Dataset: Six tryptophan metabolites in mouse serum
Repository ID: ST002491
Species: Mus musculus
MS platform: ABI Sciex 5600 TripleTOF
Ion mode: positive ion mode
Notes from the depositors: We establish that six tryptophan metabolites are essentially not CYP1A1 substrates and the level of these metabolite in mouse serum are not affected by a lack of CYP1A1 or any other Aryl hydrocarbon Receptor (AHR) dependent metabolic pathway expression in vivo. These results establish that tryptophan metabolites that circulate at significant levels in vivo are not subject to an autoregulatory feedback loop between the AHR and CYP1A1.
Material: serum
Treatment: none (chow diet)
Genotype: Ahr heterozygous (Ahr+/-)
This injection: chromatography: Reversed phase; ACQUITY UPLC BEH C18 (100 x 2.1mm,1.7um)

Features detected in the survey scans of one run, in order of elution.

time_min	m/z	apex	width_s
0.22	256.080	1.6e2	10
0.22	135.945	1.4e2	21
0.22	171.148	1.2e2	13
0.22	111.965	1.1e2	8
0.22	67.998	7.9e1	26
0.22	132.931	5.7e1	18
0.22	56.964	4.4e1	41
0.26	205.087	4.4e1	18
0.30	393.292	9.8e1	23
0.30	263.902	6.6e1	21
0.30	276.118	6.2e1	10
0.30	126.960	5.8e1	21
0.30	80.050	4.6e1	34
0.35	279.092	1.1e2	16
0.35	338.846	5.0e1	36
0.35	303.850	2.6e1	18
0.39	355.110	1.1e2	21
0.39	400.758	9.1e1	18
0.39	262.858	8.9e1	41
0.39	353.833	8.3e1	21
0.39	310.207	5.1e1	18
0.39	286.969	3.4e1	28
0.39	116.052	2.5e1	21
0.43	330.845	5.8e1	26
0.43	415.746	3.7e1	21
0.43	87.943	3.5e1	23
0.48	193.921	1.5e2	26
0.48	301.143	7.3e1	41
0.48	307.865	6.5e1	21
0.48	241.254	6.0e1	16
0.48	332.097	5.9e1	31
0.48	416.372	5.8e1	16
0.52	195.100	1.6e2	18
0.52	276.894	1.1e2	31
0.52	310.114	1.1e2	23
0.52	177.054	9.0e1	21
0.52	209.945	8.7e1	21
0.52	159.149	6.6e1	23
0.52	155.970	6.5e1	16
0.52	343.839	5.5e1	23
0.52	263.862	5.5e1	21
0.52	177.090	4.0e1	23
0.56	279.161	1.0e2	10
0.56	210.943	7.9e1	16
0.56	329.817	7.0e1	28
0.56	281.054	6.0e1	26
0.56	110.976	2.3e1	21
0.61	256.890	6.5e1	18
0.61	126.968	6.1e1	26
0.61	286.830	5.8e1	16
0.61	183.075	5.2e1	23
0.61	223.908	4.6e1	23
0.69	393.298	1.2e2	13
0.69	331.813	9.2e1	34
0.69	332.280	8.6e1	16
0.69	386.150	6.1e1	13
0.69	275.159	6.0e1	26
0.69	115.963	4.7e1	13
0.69	287.887	4.5e1	21
0.69	443.760	3.8e1	13
0.74	279.095	7.3e1	18
0.74	217.861	5.3e1	16
0.78	223.062	7.3e1	36
0.78	138.970	5.6e1	31
0.78	178.494	3.1e1	28
0.82	152.963	3.9e1	16
0.82	144.065	3.3e1	23
0.91	130.085	1.2e3	13
1.08	202.415	1.1e3	10
1.08	156.077	4.7e2	26
1.12	145.049	1.4e3	8
1.12	127.039	1.3e3	8
1.12	163.060	1.3e3	8
1.12	249.057	1.1e3	8
1.12	207.196	8.3e2	10
1.17	365.105	1.2e3	10
1.21	187.057	9.5e2	10
1.21	351.179	6.2e2	8
1.21	205.083	5.6e2	13
1.21	291.068	2.2e2	13
1.25	198.089	5.4e2	18
1.25	176.129	4.7e2	13
1.30	527.158	1.2e3	10
1.30	98.984	5.4e2	16
1.34	336.141	6.4e2	10
1.34	375.052	6.2e2	16
1.34	358.117	5.5e2	10
1.34	131.929	2.6e2	13
1.34	123.054	1.9e2	13
1.38	405.160	4.2e2	10
1.38	141.065	2.9e2	23
1.38	147.112	1.4e2	26
1.38	133.927	1.3e2	13
1.43	155.042	1.0e3	10
1.43	199.070	2.9e2	10
1.47	101.003	1.6e3	8
1.47	61.010	1.4e3	8
1.47	286.141	1.0e3	18
1.47	355.069	8.2e2	13
1.51	84.080	5.1e2	10
1.51	324.021	3.6e2	18
1.51	333.961	3.3e2	13
1.51	161.094	2.2e2	31
1.56	325.159	1.2e3	10
1.56	159.027	7.5e2	10
1.56	56.049	6.8e2	13
1.56	391.284	6.7e2	13
1.56	198.039	4.4e2	16
1.56	190.963	3.9e2	8
1.56	114.056	2.1e2	18
1.60	343.163	9.5e2	10
1.60	333.984	7.7e2	8
1.60	205.987	7.1e2	13
1.60	172.040	7.0e2	16
1.60	427.016	5.8e2	16
1.60	53.013	4.8e2	18
1.60	113.963	3.8e2	18
1.60	177.992	3.5e2	8
1.60	174.993	1.3e2	18
1.64	302.121	1.2e3	13
1.64	338.986	3.2e2	10
1.64	495.941	3.1e2	10
1.64	135.003	2.9e2	16
1.64	185.985	1.9e2	16
1.69	357.132	5.6e2	10
1.69	251.063	5.4e2	10
1.69	426.154	4.4e2	10
1.69	175.119	3.3e2	23
1.69	282.930	2.5e2	16
1.69	217.117	2.4e2	13
1.69	143.031	1.8e2	10
1.69	56.011	8.8e1	13
1.73	201.955	2.8e2	16
1.73	208.063	2.1e2	13
1.77	278.572	1.6e3	26
1.77	291.950	4.0e2	16
1.81	152.031	1.6e3	10
1.81	84.044	1.3e3	10
1.81	348.987	3.6e2	10
1.81	55.934	9.0e1	18
1.86	229.974	4.8e2	10
1.86	383.117	2.0e2	23
1.86	280.995	1.9e2	16
1.86	228.966	1.8e2	16
1.94	313.115	3.2e2	13
1.99	711.124	1.2e3	8
1.99	334.043	1.1e3	8
1.99	233.114	1.0e3	8
1.99	556.137	9.5e2	23
1.99	160.132	9.3e2	13
1.99	202.119	8.6e2	8
1.99	279.075	7.6e2	8
1.99	469.103	6.8e2	13
1.99	374.104	5.7e2	18
1.99	270.056	4.5e2	18
1.99	270.969	3.5e2	18
1.99	198.074	3.1e2	16
1.99	360.999	2.3e2	13
1.99	87.043	2.1e2	18
2.03	189.956	7.6e2	13
2.03	140.067	6.7e2	23
2.03	372.099	5.3e2	16
2.03	194.116	4.3e2	16
2.03	187.107	2.6e2	10
2.03	113.107	2.1e2	31
2.07	303.118	1.9e2	28
2.07	142.050	1.6e2	16
2.12	237.087	5.8e2	13
2.12	185.092	3.3e2	23
2.12	335.124	2.0e2	88
2.16	127.036	4.8e2	8
2.16	247.962	1.6e2	18
2.25	154.083	1.1e3	16
2.25	176.065	7.1e2	10
2.25	329.142	3.4e2	10
2.25	59.049	1.1e2	23
2.25	257.149	1.1e2	21
2.29	382.073	1.8e2	18
2.29	62.866	1.0e2	21
2.33	301.141	2.7e2	21
2.33	233.983	1.4e2	26
2.38	641.154	5.1e2	13
2.38	131.929	2.7e2	47
2.38	413.262	2.6e2	16
2.38	347.067	1.3e2	13
2.38	175.117	1.2e2	23
2.38	133.927	1.1e2	73
2.42	320.098	2.5e2	18
2.46	279.095	1.7e2	21
2.46	328.089	1.7e2	13
2.46	190.106	1.5e2	23
2.46	217.109	1.1e2	16
2.51	160.075	1.2e3	8
2.51	297.107	7.4e2	8
2.51	281.073	2.6e2	13
2.51	253.081	1.6e2	13
2.51	141.053	1.5e2	13
2.51	83.996	7.1e1	13
2.55	243.084	1.5e3	10
2.55	325.090	5.4e2	13
2.55	113.963	3.7e2	62
2.55	363.035	1.6e2	16
2.55	201.074	1.5e2	16
2.55	98.961	9.7e1	23
2.55	124.965	9.2e1	28
2.55	123.055	5.6e1	21
2.59	191.104	7.5e1	23
2.64	245.150	1.2e3	13
2.64	372.098	7.1e2	13
2.64	302.170	2.4e2	10
2.64	182.984	1.0e2	31
2.68	354.129	3.6e2	16
2.68	97.968	2.8e2	93
2.68	229.139	1.1e2	10
2.68	249.183	1.0e2	41
2.68	71.929	9.4e1	47
2.68	384.310	8.4e1	21
2.68	131.968	4.5e1	10
2.72	141.958	9.0e2	62
2.72	136.075	3.5e2	10
2.72	234.946	1.6e2	49
2.72	231.076	1.5e2	8
2.72	275.886	1.1e2	26
2.72	274.090	1.0e2	26
2.72	310.846	6.6e1	21
2.72	56.942	6.1e1	21
2.72	63.998	6.1e1	21
2.72	147.075	5.2e1	21
2.76	149.059	7.8e1	10
2.76	293.853	7.2e1	18
2.81	195.914	9.5e1	41
2.81	136.061	7.2e1	31
2.85	127.072	5.5e2	10
2.85	301.082	3.0e2	8
2.85	374.145	1.8e2	13
2.85	245.078	1.8e2	13
2.85	383.144	1.4e2	16
2.85	171.992	7.3e1	18
2.85	129.053	6.5e1	13
2.85	343.912	6.3e1	18
2.85	81.937	5.0e1	16
2.89	294.115	1.5e2	16
2.89	143.959	1.4e2	39
2.89	332.959	1.2e2	23
2.89	413.267	9.9e1	18
2.89	393.295	9.7e1	16
2.89	404.813	9.5e1	10
2.89	202.951	8.0e1	47
2.89	136.923	7.7e1	36
2.89	162.111	6.8e1	31
2.89	145.929	6.4e1	44
2.94	272.135	9.7e2	10
2.94	210.923	1.8e2	36
2.94	156.963	1.5e2	18
2.94	392.290	1.1e2	31
2.94	186.956	1.0e2	23
2.94	285.279	9.1e1	18
2.94	159.964	8.4e1	49
2.94	69.013	7.1e1	21
2.94	382.831	6.8e1	21
2.94	309.839	5.2e1	16
2.98	243.083	5.0e2	10
2.98	167.916	9.4e1	23
3.02	308.085	3.2e2	18
3.02	204.120	1.4e2	18
3.07	177.949	1.4e2	13
3.07	359.204	1.2e2	39
3.07	77.342	8.4e1	18
3.07	131.117	4.5e1	34
3.11	169.097	5.9e2	10
3.11	221.091	2.2e2	10
3.11	114.971	2.2e2	16
3.11	128.950	2.0e2	21
3.11	236.939	1.7e2	31
3.11	139.963	1.4e2	31
3.15	134.081	5.5e1	41
3.24	373.118	1.5e3	10
3.24	413.264	1.7e2	13
3.24	132.102	1.5e2	10
3.24	279.094	1.5e2	44
3.24	182.961	1.3e2	41
3.24	371.313	7.9e1	21
3.28	127.072	1.1e3	13
3.28	53.013	5.1e2	10
3.28	116.072	1.2e2	16
3.28	387.103	9.3e1	13
3.33	382.080	2.9e2	8
3.33	183.064	2.0e2	8
3.33	255.058	1.3e2	13
3.37	297.144	1.4e3	13
3.37	185.080	9.1e2	16
3.37	336.132	4.2e2	16
3.37	257.100	3.5e2	8
3.37	167.071	3.0e2	26
3.37	505.103	2.5e2	10
3.37	412.084	2.4e2	16
3.37	55.008	1.7e2	83
3.37	122.096	1.2e2	21
3.41	374.143	8.6e2	10
3.41	102.091	5.8e2	13
3.46	279.133	1.2e3	8
3.46	155.069	6.4e2	10
3.46	137.059	6.4e2	13
3.46	173.079	3.0e2	10
3.46	394.161	1.9e2	8
3.46	114.091	9.1e1	28
3.46	177.090	4.6e1	23
3.50	337.089	8.7e2	13
3.50	255.134	7.9e2	21
3.50	274.012	2.0e2	13
3.50	245.011	1.8e2	18
3.50	302.009	1.7e2	18
3.50	119.087	1.6e2	16
3.50	202.951	8.8e1	23
3.50	77.342	6.3e1	28
3.54	201.073	8.8e2	8
3.54	190.931	1.6e2	31
3.54	387.848	1.4e2	18
3.54	332.093	1.2e2	34
3.54	239.087	8.6e1	18
3.54	393.295	6.9e1	18
3.58	412.170	1.6e3	13
3.58	177.949	1.5e2	13
3.58	313.086	1.2e2	23
3.58	235.169	1.1e2	28
3.58	355.108	9.8e1	8
3.58	186.957	8.2e1	34
3.58	81.937	6.6e1	78
3.63	262.889	1.1e2	75
3.67	194.081	1.1e3	10
3.67	165.054	9.2e2	13
3.67	173.128	2.8e2	21
3.67	208.943	2.6e2	28
3.67	164.920	2.5e2	23
3.67	307.584	2.5e2	26
3.67	199.095	2.2e2	13
3.67	236.942	2.0e2	13
3.67	72.937	1.8e2	41
3.67	223.095	1.5e2	10
3.67	341.090	1.5e2	18
3.67	205.087	1.3e2	18
3.67	98.983	1.2e2	13
3.67	382.837	1.2e2	16
3.67	136.921	1.1e2	26
3.67	306.852	1.0e2	16
3.67	62.866	8.7e1	18
3.67	437.342	6.3e1	13
3.71	139.076	2.2e2	26
3.71	193.921	1.9e2	75
3.71	245.077	1.8e2	18
3.71	195.915	1.8e2	23
3.71	142.938	1.6e2	31
3.71	371.100	1.5e2	36
3.71	129.053	1.5e2	16
3.71	249.185	1.4e2	65
3.71	392.292	1.1e2	26
3.76	169.047	1.7e3	10
3.76	101.059	3.8e2	8
3.76	217.987	2.4e2	13
3.76	332.958	1.3e2	16
3.76	306.984	1.2e2	16
3.76	127.039	4.3e1	16
3.80	194.117	2.1e2	13
3.80	284.869	1.5e2	8
3.80	436.341	1.3e2	34
3.80	98.961	9.4e1	10
3.80	162.111	7.1e1	44
3.80	69.009	7.0e1	23
3.80	56.964	3.2e1	10
3.84	349.139	7.5e2	10
3.84	169.097	3.9e2	8
3.84	277.126	1.7e2	10
3.84	75.044	3.6e1	21
3.89	321.143	3.3e2	10
3.89	249.060	2.0e2	10
3.93	130.065	1.4e3	8
3.93	157.083	2.7e2	18
3.93	91.054	2.3e2	10
3.93	84.959	1.1e2	28
3.93	209.077	1.0e2	18
3.93	83.997	9.8e1	70
3.97	373.119	1.1e3	13
3.97	130.966	8.8e2	75
3.97	122.964	8.5e2	10
3.97	313.143	5.8e2	13
3.97	335.125	5.3e2	23
3.97	136.075	5.1e2	13
3.97	82.996	2.0e2	28
4.02	358.200	3.6e2	23
4.02	371.101	3.1e2	16
4.02	229.153	2.3e2	18
4.02	139.963	1.9e2	13
4.02	130.049	1.7e2	23
4.02	56.155	7.7e1	26
4.06	122.096	1.5e2	10
4.10	384.311	1.9e2	13
4.10	279.094	1.7e2	21
4.10	127.039	1.6e2	10
4.10	195.063	9.1e1	18
4.15	413.155	1.0e3	8
